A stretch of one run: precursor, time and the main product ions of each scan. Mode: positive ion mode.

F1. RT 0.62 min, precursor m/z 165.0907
77.0380 (47), 84.9588 (48), 91.0540 (73), 93.0690 (146), 98.9546 (39), 103.0536 (831), 120.0804 (999), 121.0837 (42), 131.0525 (39)

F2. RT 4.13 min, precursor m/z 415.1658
111.0810 (46), 123.0422 (126), 123.0796 (40), 137.0589 (37), 137.0968 (28), 153.0233 (37), 153.0899 (32), 163.0731 (31), 165.0896 (39), 169.0888 (40), 171.0328 (43), 179.1046 (55), 181.0832 (28), 183.0616 (65), 195.1002 (40), 197.0777 (46), 207.1020 (29), 209.0494 (246), 209.0776 (238), 210.0809 (32), 211.0918 (55), 223.0925 (50), 225.0232 (33), 225.1127 (36), 227.0600 (748), 228.0617 (64), 245.0695 (999), 246.0764 (144), 255.1216 (82), 261.0415 (31), 263.0803 (746), 264.0837 (45), 267.1212 (101), 268.1201 (38), 323.1533 (32), 415.1648 (52)

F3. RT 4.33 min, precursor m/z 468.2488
97.0639 (28), 109.0651 (46), 115.0766 (28), 123.0812 (71), 146.0352 (23), 153.0514 (25), 155.0729 (24), 169.0856 (27), 179.0939 (26), 180.1028 (28), 181.0854 (47), 197.0778 (44), 209.0804 (67), 223.0956 (31), 233.0789 (38), 253.1437 (31), 255.0833 (27), 255.1189 (24), 261.1085 (55), 265.1054 (28), 267.1186 (38), 267.1544 (29), 271.1435 (53), 285.1598 (237), 286.1655 (53), 293.1308 (42), 295.1502 (29), 309.1287 (24), 323.1500 (31), 325.1619 (39), 343.1666 (188), 344.1737 (999), 345.1762 (256), 346.1810 (37), 381.1890 (23), 468.2485 (118)

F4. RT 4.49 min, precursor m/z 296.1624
81.0573 (34), 96.0806 (136), 97.0803 (36), 106.0644 (47), 110.0600 (426), 120.0806 (79), 123.0819 (64), 124.0752 (999), 125.0823 (328), 126.0869 (48), 136.0751 (201), 137.0956 (45), 164.0691 (239), 166.0854 (56), 180.1014 (137), 181.0830 (56), 183.0606 (39), 210.1174 (46), 211.1234 (354), 212.1293 (108), 223.0926 (39), 223.1298 (46), 224.1306 (46), 225.1393 (165), 226.1452 (66), 237.1108 (39), 239.1545 (45), 269.1301 (111), 270.1367 (110), 271.1434 (139), 279.1477 (35), 282.1404 (48), 283.1440 (221), 284.1520 (48), 285.1602 (548), 286.1634 (105)

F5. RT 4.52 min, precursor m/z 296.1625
96.0805 (122), 106.0659 (130), 109.0637 (54), 110.0599 (544), 113.0592 (53), 123.0812 (119), 124.0757 (999), 125.0830 (476), 126.0904 (117), 136.0748 (308), 151.0738 (59), 157.0173 (87), 162.0942 (85), 164.0710 (369), 165.0781 (70), 175.0255 (57), 179.0687 (64), 180.1013 (139), 183.0637 (71), 209.0756 (56), 211.0668 (54), 211.1237 (602), 212.1277 (124), 224.1317 (89), 225.1379 (234), 226.1435 (66), 239.1559 (109), 264.1281 (60), 265.1369 (72), 269.1283 (174), 270.1361 (169), 271.1435 (124), 283.1459 (210), 285.1598 (642), 286.1618 (77), 294.1392 (70)

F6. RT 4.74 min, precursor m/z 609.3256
97.0637 (38), 101.0594 (39), 123.0418 (127), 123.0789 (78), 124.0773 (69), 137.0559 (82), 137.0968 (52), 138.0636 (38), 164.0700 (44), 169.0857 (44), 180.1020 (999), 181.0863 (71), 181.1058 (135), 182.0818 (45), 182.1089 (42), 191.0687 (50), 193.0870 (71), 209.0778 (86), 223.0967 (44), 237.1105 (44), 255.1152 (47), 269.1370 (59), 271.1134 (57), 293.1344 (96), 293.1696 (64), 295.1525 (82), 303.1690 (652), 304.1741 (90), 307.1493 (53), 309.1292 (57), 311.1445 (45), 323.1491 (81), 325.1613 (57), 353.1594 (56), 484.2421 (56), 609.3323 (142)

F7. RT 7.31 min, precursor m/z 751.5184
97.0651 (27), 99.0418 (19), 123.0432 (49), 123.0802 (36), 137.0571 (40), 179.0724 (21), 181.0824 (44), 193.0831 (44), 195.0986 (18), 197.0802 (41), 209.0787 (53), 210.0804 (18), 223.0928 (24), 237.1106 (31), 255.1173 (35), 267.1237 (26), 279.1214 (19), 283.1175 (24), 293.1380 (19), 295.1476 (30), 307.1527 (20), 311.1496 (19), 321.1643 (26), 325.1610 (37), 329.1636 (23), 387.1990 (25), 393.1853 (18), 395.2020 (20), 403.1860 (18), 405.2222 (18), 415.1992 (19), 425.2171 (32), 437.1996 (19), 443.2288 (18), 453.2036 (25), 751.5172 (999)

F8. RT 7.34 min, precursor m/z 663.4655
97.0652 (21), 123.0411 (40), 123.0790 (24), 137.0587 (22), 164.0805 (16), 165.0892 (17), 169.0876 (14), 179.1022 (22), 181.0833 (34), 193.0858 (22), 195.0988 (29), 197.0776 (34), 209.0802 (45), 211.0912 (34), 223.0942 (21), 237.1120 (17), 255.1209 (25), 267.1202 (16), 271.1188 (23), 279.1166 (19), 293.1373 (22), 295.1478 (15), 307.1512 (16), 311.1465 (23), 321.2384 (15), 323.1476 (26), 329.1566 (30), 343.1696 (20), 345.1569 (15), 363.1774 (24), 365.1555 (19), 367.1734 (38), 369.1521 (14), 415.1879 (16), 661.3383 (19), 663.4647 (999)

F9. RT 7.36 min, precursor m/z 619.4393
123.0410 (49), 123.0807 (32), 137.0570 (23), 181.0838 (28), 195.0996 (20), 204.9753 (20), 247.9341 (21), 248.9799 (25), 255.1200 (23), 289.9454 (57), 290.9263 (26), 311.9436 (24), 321.2397 (30), 323.1496 (33), 329.1573 (47), 331.9520 (55), 333.9505 (28), 351.9588 (59), 353.9532 (23), 357.1523 (26), 373.9618 (23), 393.9720 (144), 395.9674 (32), 411.9808 (20), 413.9766 (82), 415.9692 (79), 455.9897 (113), 457.9842 (53), 475.9928 (183), 477.9901 (250), 478.9847 (31), 540.0068 (709), 541.0146 (60), 558.0143 (235), 559.0170 (22), 619.4399 (999)

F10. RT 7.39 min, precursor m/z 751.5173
115.0771 (14), 123.0415 (57), 123.0803 (32), 137.0580 (43), 139.0759 (22), 153.0513 (17), 163.1146 (15), 177.0883 (16), 179.0694 (15), 179.1053 (14), 181.0837 (25), 193.0863 (15), 195.0984 (33), 197.0791 (29), 207.0988 (15), 209.0792 (30), 211.0928 (28), 221.1160 (14), 223.0920 (15), 237.1082 (15), 251.1267 (16), 255.1183 (18), 263.1649 (14), 267.1215 (21), 277.1411 (14), 281.1365 (16), 329.1593 (17), 341.1527 (15), 371.1653 (17), 375.2852 (13), 385.1756 (13), 387.1995 (19), 397.1876 (17), 451.2259 (15), 748.4137 (14), 751.5176 (999)

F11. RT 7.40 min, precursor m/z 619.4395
123.0410 (31), 123.0804 (25), 125.9918 (23), 137.0576 (29), 181.0841 (23), 195.0984 (20), 197.0787 (40), 255.1213 (19), 269.9380 (22), 287.9467 (28), 288.9316 (19), 289.9446 (46), 290.9300 (25), 329.1548 (28), 329.9589 (20), 331.9547 (82), 333.9501 (27), 351.9614 (52), 353.9568 (32), 371.9718 (28), 373.9675 (28), 393.9714 (135), 411.9794 (23), 413.9761 (73), 415.9721 (81), 416.9561 (21), 455.9866 (116), 457.9785 (53), 475.9958 (161), 477.9908 (252), 478.9884 (20), 494.0049 (22), 540.0070 (593), 541.0073 (70), 558.0180 (214), 619.4399 (999)

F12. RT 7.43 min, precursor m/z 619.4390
97.0662 (20), 123.0413 (30), 123.0829 (22), 125.9902 (22), 181.0844 (28), 197.0776 (22), 269.9371 (41), 271.1129 (22), 287.9481 (23), 289.9436 (24), 290.9268 (28), 291.9390 (22), 295.1516 (20), 309.9542 (25), 329.1581 (29), 331.9538 (65), 333.9492 (25), 351.9600 (51), 353.9534 (27), 371.9697 (25), 373.9630 (28), 391.9777 (20), 393.9735 (138), 395.9649 (22), 413.9765 (68), 415.9726 (80), 455.9881 (112), 457.9849 (48), 475.9944 (139), 477.9906 (276), 478.9836 (21), 494.0023 (21), 540.0051 (620), 541.0092 (55), 558.0155 (175), 619.4396 (999)

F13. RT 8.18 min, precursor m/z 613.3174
121.0613 (210), 123.0420 (999), 123.0821 (280), 137.0568 (325), 169.0850 (195), 179.0669 (301), 179.1056 (282), 181.0848 (795), 193.0847 (266), 195.1001 (313), 197.0791 (488), 207.0991 (280), 209.0782 (528), 223.0957 (232), 237.1114 (449), 239.0916 (185), 239.1236 (232), 255.1180 (221), 267.1203 (188), 283.1162 (244), 293.1375 (237), 295.1145 (209), 295.1521 (377), 297.1320 (186), 309.1299 (285), 309.1664 (299), 311.1468 (674), 313.1644 (210), 323.1466 (248), 325.1641 (261), 329.1570 (448), 339.1418 (188), 341.1584 (259), 369.1871 (278), 610.3466 (743), 611.3385 (374)

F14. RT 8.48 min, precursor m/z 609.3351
95.0865 (97), 109.1011 (78), 121.1012 (76), 123.0423 (188), 123.0814 (210), 137.0582 (179), 137.0960 (86), 177.0900 (82), 179.0683 (126), 179.1047 (123), 181.0828 (159), 193.0831 (138), 195.0998 (97), 197.0808 (173), 209.0779 (158), 211.0963 (78), 223.0929 (93), 237.1097 (161), 251.0884 (106), 251.1273 (81), 253.1071 (86), 255.1201 (135), 265.1046 (87), 267.1221 (120), 269.1364 (77), 293.1371 (119), 295.1160 (101), 295.1525 (124), 307.1519 (114), 309.1322 (128), 311.1471 (82), 323.1447 (95), 325.1612 (117), 329.1565 (78), 607.3305 (164), 609.3417 (999)

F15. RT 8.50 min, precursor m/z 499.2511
97.0648 (370), 109.1016 (203), 121.0617 (201), 123.0415 (999), 123.0791 (579), 124.0847 (163), 125.0619 (190), 137.0569 (424), 137.0965 (257), 139.0750 (447), 163.1137 (201), 177.0898 (281), 179.0673 (250), 181.0836 (673), 193.0831 (278), 195.0996 (415), 197.0773 (223), 209.0786 (422), 211.0900 (150), 223.0957 (373), 235.1282 (196), 237.1099 (656), 251.0893 (272), 251.1223 (251), 253.1411 (256), 254.1088 (152), 255.1207 (345), 267.1206 (168), 277.1425 (159), 295.1168 (160), 295.1509 (369), 309.1652 (192), 311.1430 (211), 369.1903 (151), 497.2277 (181), 497.2777 (181)

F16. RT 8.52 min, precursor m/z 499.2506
97.0639 (215), 109.1009 (271), 121.0632 (210), 123.0415 (999), 123.0804 (647), 137.0582 (431), 137.0959 (170), 139.0746 (214), 163.0740 (198), 177.0898 (330), 179.0673 (523), 179.1050 (335), 181.0836 (658), 183.0663 (189), 193.0823 (196), 195.0976 (451), 197.0790 (370), 209.0803 (430), 221.1144 (176), 223.0907 (277), 235.1308 (384), 237.1102 (452), 251.1233 (174), 253.1047 (289), 253.1424 (196), 255.1210 (282), 267.1191 (358), 283.1174 (242), 293.1328 (278), 293.1727 (229), 295.1520 (448), 309.1677 (168), 311.1448 (215), 367.1713 (176), 497.2656 (336), 499.2532 (228)

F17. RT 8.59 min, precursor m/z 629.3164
97.0651 (230), 99.0425 (196), 115.0760 (176), 121.0629 (180), 123.0423 (739), 123.0799 (223), 137.0578 (518), 139.0772 (201), 164.0791 (184), 181.0835 (663), 183.0614 (201), 191.0697 (185), 193.0848 (328), 195.1002 (522), 197.0781 (600), 209.0780 (581), 211.0927 (180), 237.1097 (431), 251.1268 (203), 253.1037 (176), 255.1219 (379), 265.1068 (198), 295.1522 (393), 307.1519 (186), 309.1318 (204), 309.1703 (201), 311.1477 (478), 323.1449 (507), 325.1628 (246), 327.1422 (232), 329.1594 (999), 339.1763 (248), 341.1565 (355), 351.1822 (200), 369.1900 (263), 385.1791 (201)

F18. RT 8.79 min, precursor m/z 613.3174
109.0637 (205), 123.0416 (655), 123.0805 (406), 137.0575 (504), 177.0894 (180), 179.1029 (235), 181.0829 (413), 193.0838 (339), 195.0989 (350), 197.0798 (419), 209.0782 (510), 211.0951 (233), 223.0943 (226), 237.1100 (461), 239.0899 (190), 249.1094 (210), 251.0911 (178), 253.1056 (270), 253.1392 (246), 255.1253 (289), 279.1225 (183), 295.1490 (291), 307.1550 (205), 309.1320 (237), 309.1680 (267), 311.1455 (473), 313.1638 (243), 323.1464 (287), 325.1604 (198), 329.1579 (466), 341.1582 (449), 353.1552 (240), 367.1740 (194), 369.1861 (258), 610.3406 (999), 611.3475 (444)

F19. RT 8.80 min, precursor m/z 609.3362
95.0854 (66), 109.1011 (62), 113.0605 (70), 123.0419 (184), 123.0796 (105), 137.0572 (122), 163.0728 (66), 179.1050 (85), 181.0854 (98), 193.0835 (89), 195.1004 (69), 197.0780 (152), 209.0770 (74), 211.0957 (64), 235.1340 (63), 237.1094 (114), 251.1242 (92), 253.1033 (55), 255.1180 (87), 271.1157 (57), 279.1195 (60), 293.1379 (65), 293.1752 (55), 295.1123 (70), 295.1507 (142), 307.1513 (110), 309.1322 (87), 309.1657 (70), 311.1480 (96), 323.1485 (148), 325.1608 (68), 329.1576 (77), 351.1768 (70), 353.1592 (85), 607.3223 (101), 609.3384 (999)

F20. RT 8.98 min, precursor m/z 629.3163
123.0416 (606), 123.0798 (475), 137.0567 (729), 139.0743 (419), 179.1083 (342), 181.0847 (521), 183.0619 (337), 193.0849 (412), 195.0995 (853), 197.0783 (603), 207.0996 (245), 209.0784 (412), 211.0944 (424), 223.0955 (373), 235.1315 (270), 237.1104 (497), 239.1240 (263), 251.1257 (427), 253.1032 (241), 253.1412 (289), 255.1202 (352), 267.1215 (480), 269.1344 (218), 283.1159 (226), 295.1509 (407), 309.1307 (346), 311.1488 (408), 312.1524 (292), 323.1473 (584), 325.1613 (451), 329.1573 (999), 341.1585 (332), 357.1525 (238), 367.1742 (226), 627.3226 (282), 629.3093 (289)

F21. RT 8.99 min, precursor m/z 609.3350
123.0415 (195), 123.0824 (123), 137.0587 (80), 151.0747 (72), 155.1065 (64), 177.0885 (65), 179.1059 (71), 181.0836 (86), 193.0832 (142), 195.0980 (93), 197.0779 (89), 209.0796 (172), 211.0926 (74), 221.1164 (64), 223.0951 (81), 237.1106 (178), 251.1262 (160), 255.1225 (134), 267.1218 (82), 279.1176 (87), 293.1732 (79), 295.1534 (165), 305.1412 (79), 307.1516 (75), 309.1318 (118), 311.1486 (107), 321.1675 (65), 323.1479 (165), 325.1643 (80), 329.1604 (89), 337.1596 (74), 339.1400 (103), 341.1582 (71), 353.1567 (60), 607.3170 (119), 609.3385 (999)

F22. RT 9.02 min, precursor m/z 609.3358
97.0643 (85), 123.0408 (159), 123.0801 (123), 137.0576 (69), 137.0982 (63), 177.0908 (69), 179.0666 (49), 179.1039 (78), 181.0843 (106), 183.0630 (54), 193.0865 (53), 195.1005 (62), 197.0789 (102), 207.0961 (51), 209.0807 (70), 223.0946 (57), 235.1318 (62), 237.1104 (62), 251.1248 (73), 255.1205 (64), 271.1180 (59), 293.1357 (46), 295.1151 (47), 295.1520 (81), 307.1495 (43), 309.1316 (52), 311.1468 (72), 323.1477 (106), 325.1617 (60), 329.1586 (91), 335.1840 (45), 337.1653 (86), 351.1788 (50), 367.1754 (62), 607.3152 (81), 609.3398 (999)

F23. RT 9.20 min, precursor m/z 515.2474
97.0655 (276), 121.0639 (194), 123.0422 (999), 123.0806 (532), 123.1157 (187), 137.0582 (506), 137.0965 (269), 139.0760 (253), 159.1176 (203), 169.0872 (188), 179.0693 (190), 179.1065 (298), 181.0831 (816), 195.1003 (437), 197.0788 (710), 209.0777 (591), 211.0962 (194), 223.0933 (266), 237.1102 (626), 239.0895 (193), 251.1260 (200), 253.1035 (201), 253.1414 (211), 255.1243 (526), 256.2644 (243), 267.1240 (339), 269.1355 (227), 271.1143 (257), 283.1162 (179), 283.2635 (287), 295.1495 (250), 325.1640 (216), 329.1551 (187), 512.5024 (221), 513.2700 (395), 513.5055 (178)

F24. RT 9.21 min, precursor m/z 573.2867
109.1015 (185), 121.0631 (210), 123.0417 (999), 123.0801 (398), 124.0859 (193), 137.0581 (453), 139.0761 (232), 177.0903 (252), 179.0692 (307), 181.0852 (574), 183.0628 (243), 193.0837 (230), 195.0996 (405), 197.0788 (459), 209.0799 (295), 211.0934 (271), 223.0941 (372), 235.1316 (244), 237.1101 (487), 251.1246 (226), 253.1043 (236), 255.1220 (392), 267.1202 (252), 269.1380 (184), 271.1149 (209), 295.1526 (306), 297.1295 (223), 311.1477 (363), 313.1636 (185), 323.1469 (207), 325.1593 (232), 327.1409 (228), 329.1574 (734), 515.4423 (204), 571.3106 (297), 571.4716 (672)

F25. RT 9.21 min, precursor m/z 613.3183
95.0858 (292), 97.0658 (372), 123.0421 (966), 123.0794 (309), 137.0576 (713), 163.0732 (290), 179.0683 (388), 181.0836 (570), 183.0639 (314), 193.0835 (727), 195.0988 (727), 197.0779 (575), 209.0801 (567), 211.0925 (327), 221.1174 (391), 223.0927 (669), 237.1091 (719), 251.1249 (341), 253.1058 (345), 255.1222 (384), 267.1183 (300), 293.1347 (334), 295.1160 (345), 295.1519 (896), 307.1541 (304), 311.1464 (731), 313.1619 (410), 323.1452 (386), 325.1621 (461), 327.1427 (337), 329.1587 (786), 339.1393 (297), 341.1548 (541), 351.1819 (305), 610.3412 (999), 611.3497 (621)

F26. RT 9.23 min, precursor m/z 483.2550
97.0648 (247), 107.0845 (220), 109.1016 (228), 121.1009 (292), 123.0415 (999), 123.0789 (486), 137.0585 (415), 139.0750 (242), 163.0733 (232), 164.0816 (185), 165.0505 (232), 169.0865 (182), 177.0874 (182), 179.0692 (314), 179.1062 (298), 181.0834 (458), 193.0842 (440), 195.0998 (526), 197.0793 (253), 209.0777 (365), 223.0936 (479), 235.1312 (276), 237.1092 (769), 239.0886 (213), 251.1270 (333), 255.1230 (287), 267.1217 (241), 277.1410 (191), 279.1639 (216), 293.1362 (326), 295.1160 (196), 295.1519 (385), 309.1296 (190), 351.1771 (195), 481.2519 (564), 483.2565 (407)

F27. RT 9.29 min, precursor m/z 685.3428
97.0644 (316), 123.0422 (999), 123.0805 (436), 137.0573 (781), 177.0889 (307), 179.0700 (372), 181.0843 (613), 193.0825 (389), 195.0988 (419), 197.0794 (436), 207.0992 (315), 209.0789 (718), 223.0933 (336), 235.1302 (296), 237.1100 (583), 251.1243 (332), 253.1067 (359), 253.1403 (324), 255.1202 (728), 267.1176 (333), 293.1367 (320), 295.1547 (286), 311.1470 (532), 323.1470 (333), 325.1635 (295), 329.1559 (657), 339.1418 (375), 341.1579 (482), 367.1757 (271), 367.2143 (290), 369.1880 (515), 381.1893 (596), 383.1639 (293), 383.2067 (305), 385.1833 (514), 397.1851 (281)

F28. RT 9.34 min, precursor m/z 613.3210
99.0438 (174), 121.0626 (180), 123.0419 (797), 123.0796 (361), 137.0565 (464), 151.0752 (169), 163.0728 (199), 179.0705 (225), 179.1048 (190), 181.0832 (771), 183.0625 (317), 193.0849 (410), 195.0997 (505), 197.0778 (271), 209.0791 (521), 223.0950 (287), 235.1311 (225), 237.1085 (430), 251.1250 (280), 253.1058 (322), 253.1395 (220), 255.1201 (400), 267.1215 (227), 283.1152 (228), 293.1388 (197), 295.1528 (370), 309.1685 (306), 311.1470 (448), 313.1631 (293), 323.1465 (191), 325.1640 (212), 329.1591 (541), 341.1587 (393), 369.1886 (235), 610.3430 (999), 611.3431 (400)

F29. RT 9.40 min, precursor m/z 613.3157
97.0644 (267), 115.0746 (213), 123.0420 (997), 123.0800 (403), 137.0576 (401), 137.0962 (213), 177.0887 (248), 179.0690 (370), 181.0828 (552), 183.0631 (268), 193.0839 (346), 195.0987 (391), 197.0779 (363), 207.0998 (265), 209.0786 (524), 223.0950 (256), 235.1313 (285), 237.1117 (596), 251.1259 (235), 253.1047 (284), 253.1390 (262), 255.1199 (464), 267.1230 (261), 293.1360 (227), 295.1505 (619), 309.1302 (232), 309.1656 (240), 311.1449 (548), 325.1624 (295), 327.1417 (341), 329.1559 (510), 341.1573 (548), 367.1745 (238), 369.1909 (255), 610.3427 (999), 611.3447 (516)

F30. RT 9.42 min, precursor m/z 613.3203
97.0649 (217), 123.0418 (732), 123.0804 (457), 137.0580 (500), 177.0884 (233), 179.0678 (333), 181.0836 (571), 183.0636 (248), 193.0841 (449), 195.1000 (476), 197.0773 (303), 209.0787 (573), 221.1136 (197), 223.0955 (288), 235.1324 (227), 237.1102 (503), 253.1031 (330), 253.1411 (217), 255.1198 (268), 265.1064 (213), 267.1224 (207), 281.1391 (199), 295.1141 (251), 295.1512 (580), 311.1465 (530), 313.1613 (238), 323.1489 (337), 325.1598 (342), 329.1543 (564), 339.1395 (206), 341.1546 (363), 351.1763 (194), 367.1705 (195), 369.1857 (223), 610.3422 (999), 611.3420 (446)

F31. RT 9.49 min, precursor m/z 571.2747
97.0644 (207), 111.0806 (213), 121.0608 (193), 123.0417 (999), 123.0804 (344), 137.0572 (622), 137.0959 (223), 139.0747 (236), 179.0709 (255), 179.1055 (218), 181.0831 (550), 183.0639 (220), 193.0850 (291), 195.0984 (382), 197.0781 (500), 209.0789 (446), 211.0939 (222), 223.0956 (312), 235.1314 (270), 237.1098 (380), 251.1249 (181), 253.1045 (240), 253.1388 (177), 255.1221 (345), 267.1214 (273), 269.1362 (174), 281.1385 (175), 295.1505 (230), 309.1320 (215), 309.1679 (190), 311.1451 (234), 313.1619 (215), 323.1451 (200), 325.1621 (189), 329.1601 (336), 569.3115 (400)

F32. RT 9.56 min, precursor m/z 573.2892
97.0649 (302), 111.0800 (256), 123.0422 (999), 123.0803 (704), 137.0571 (775), 137.0965 (336), 139.0760 (409), 165.0911 (311), 177.0926 (260), 179.0692 (280), 179.1046 (288), 181.0836 (668), 183.0628 (401), 193.0838 (384), 195.0993 (621), 197.0784 (836), 209.0806 (521), 211.0940 (363), 221.1139 (303), 237.1102 (876), 251.1249 (370), 253.1046 (351), 255.1204 (517), 267.1194 (295), 269.1368 (327), 283.1166 (330), 295.1504 (420), 311.1479 (519), 313.1624 (428), 325.1619 (238), 329.1584 (786), 341.1610 (245), 571.2711 (267), 571.3066 (324), 571.4673 (896), 573.2885 (455)

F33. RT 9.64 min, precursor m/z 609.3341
97.0655 (82), 99.0434 (74), 109.0648 (67), 109.1021 (74), 113.0596 (114), 123.0417 (153), 123.0805 (170), 137.0566 (102), 137.0955 (79), 139.0756 (70), 169.0854 (72), 179.1071 (84), 181.0852 (125), 193.0856 (110), 195.0988 (68), 197.0788 (122), 209.0804 (112), 223.0944 (81), 235.1336 (97), 237.1095 (164), 251.1265 (106), 253.1413 (65), 255.1219 (106), 267.1225 (100), 279.1196 (79), 293.1378 (101), 295.1519 (152), 307.1508 (105), 309.1329 (81), 311.1474 (117), 323.1443 (121), 325.1627 (74), 329.1568 (86), 351.1781 (102), 607.3165 (121), 609.3398 (999)

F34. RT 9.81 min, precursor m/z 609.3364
95.0847 (104), 101.0608 (90), 109.0991 (96), 111.0795 (98), 121.1016 (94), 123.0412 (230), 123.0803 (174), 123.1165 (134), 124.0868 (106), 137.0580 (172), 137.0970 (104), 179.1068 (110), 181.0833 (256), 193.0820 (165), 195.0995 (139), 197.0789 (143), 209.0788 (161), 221.1147 (89), 223.0961 (97), 237.1112 (198), 251.1254 (107), 253.1039 (90), 255.1220 (115), 293.1374 (141), 295.1174 (110), 295.1503 (183), 307.1555 (149), 309.1333 (93), 311.1456 (137), 323.1450 (203), 325.1617 (109), 329.1564 (171), 341.1605 (89), 351.1802 (108), 607.3110 (115), 609.3386 (999)

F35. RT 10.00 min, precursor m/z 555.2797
97.0652 (433), 109.1018 (256), 121.1011 (284), 123.0417 (999), 123.0805 (598), 123.1165 (299), 124.0872 (319), 137.0567 (640), 137.0955 (377), 139.0747 (447), 165.0524 (261), 179.0686 (297), 179.1083 (344), 181.0840 (830), 193.0827 (501), 195.0997 (654), 197.0787 (443), 209.0787 (511), 211.0951 (274), 221.1151 (302), 223.0939 (512), 235.1325 (258), 237.1101 (799), 251.1246 (291), 253.1049 (328), 255.1201 (381), 265.1052 (265), 267.1187 (312), 293.1732 (340), 295.1166 (359), 295.1540 (528), 309.1664 (248), 311.1457 (461), 329.1553 (279), 553.2842 (700), 555.2816 (355)

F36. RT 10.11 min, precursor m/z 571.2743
97.0646 (301), 99.0442 (224), 123.0423 (762), 123.0801 (624), 124.0866 (321), 125.0598 (229), 137.0581 (490), 137.0953 (433), 139.0745 (230), 169.0849 (240), 177.0898 (205), 179.0679 (241), 179.1057 (300), 181.0850 (682), 183.0618 (192), 193.0837 (343), 195.0977 (325), 197.0785 (482), 209.0776 (307), 211.0940 (226), 223.0953 (230), 237.1098 (420), 251.1277 (197), 253.1056 (252), 255.1197 (398), 267.1192 (238), 269.1402 (200), 279.1221 (193), 283.1147 (197), 295.1533 (264), 311.1486 (304), 313.1619 (211), 323.1454 (227), 329.1562 (516), 569.3120 (999), 571.2748 (261)

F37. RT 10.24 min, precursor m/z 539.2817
95.0852 (227), 97.0651 (258), 99.0440 (177), 109.1006 (343), 111.0803 (184), 121.1024 (220), 123.0419 (465), 123.0797 (546), 123.1161 (216), 124.0867 (622), 125.0961 (209), 137.0567 (180), 137.0965 (303), 139.0747 (234), 163.1125 (196), 169.0845 (210), 177.0887 (255), 179.0680 (229), 179.1052 (242), 181.0850 (255), 193.0836 (260), 195.0995 (270), 209.0780 (194), 223.0942 (233), 235.1298 (270), 237.1114 (375), 251.1271 (202), 281.2961 (263), 282.2797 (999), 293.1359 (183), 295.1175 (185), 295.1527 (364), 299.3053 (269), 307.1539 (177), 537.2601 (190), 539.2803 (244)

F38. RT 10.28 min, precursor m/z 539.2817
95.0855 (157), 97.0650 (290), 109.1016 (211), 113.0598 (136), 115.0746 (179), 121.1010 (164), 123.0418 (639), 123.0825 (575), 123.1156 (162), 124.0865 (531), 137.0949 (213), 139.0748 (152), 149.1318 (125), 165.0925 (230), 179.0694 (165), 179.1056 (137), 181.0851 (405), 193.0828 (297), 195.0987 (282), 209.0787 (332), 221.1133 (168), 223.0942 (209), 235.1303 (189), 237.1097 (359), 251.0896 (166), 251.1268 (162), 281.2940 (199), 282.2801 (999), 293.1366 (208), 295.1155 (177), 295.1510 (209), 299.3080 (166), 307.1506 (192), 537.2651 (177), 537.2952 (146), 539.2758 (302)

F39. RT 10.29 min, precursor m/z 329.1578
93.0698 (230), 95.0488 (146), 95.0852 (364), 97.0650 (393), 99.0441 (232), 101.0589 (145), 107.0851 (280), 109.0642 (284), 109.1010 (357), 111.0445 (222), 111.0808 (353), 113.0618 (237), 115.0751 (196), 121.0650 (163), 121.0998 (279), 123.0415 (242), 123.0810 (999), 123.1158 (212), 125.0596 (171), 125.0946 (172), 133.1013 (191), 137.0593 (178), 137.0966 (369), 139.0756 (306), 139.1108 (158), 155.1063 (147), 161.0963 (181), 163.1111 (169), 169.0863 (343), 173.0945 (138), 175.1086 (193), 179.1057 (208), 183.0637 (263), 197.0794 (252), 255.1199 (455), 329.1578 (173)

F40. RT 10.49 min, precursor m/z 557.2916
95.0854 (183), 97.0648 (507), 101.0592 (199), 109.0637 (216), 109.1019 (237), 113.0596 (274), 121.1010 (440), 123.0412 (531), 123.0806 (999), 124.0864 (870), 125.0954 (220), 137.0580 (451), 137.0953 (383), 139.0739 (230), 155.1066 (188), 159.1140 (194), 169.0882 (327), 177.0883 (214), 179.0695 (276), 179.1064 (350), 181.0840 (547), 181.1228 (282), 193.0842 (230), 195.0993 (494), 197.0790 (240), 209.0800 (260), 235.1294 (237), 237.1102 (658), 253.1065 (225), 267.1207 (193), 283.1145 (229), 295.1502 (295), 309.1685 (204), 311.1475 (284), 329.1579 (195), 555.2816 (288)

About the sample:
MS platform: maXis
Run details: method: C18 RP-UHPLC, positive ESI, Bruker maXis Impact HD; run type: blank
Study: feeding study
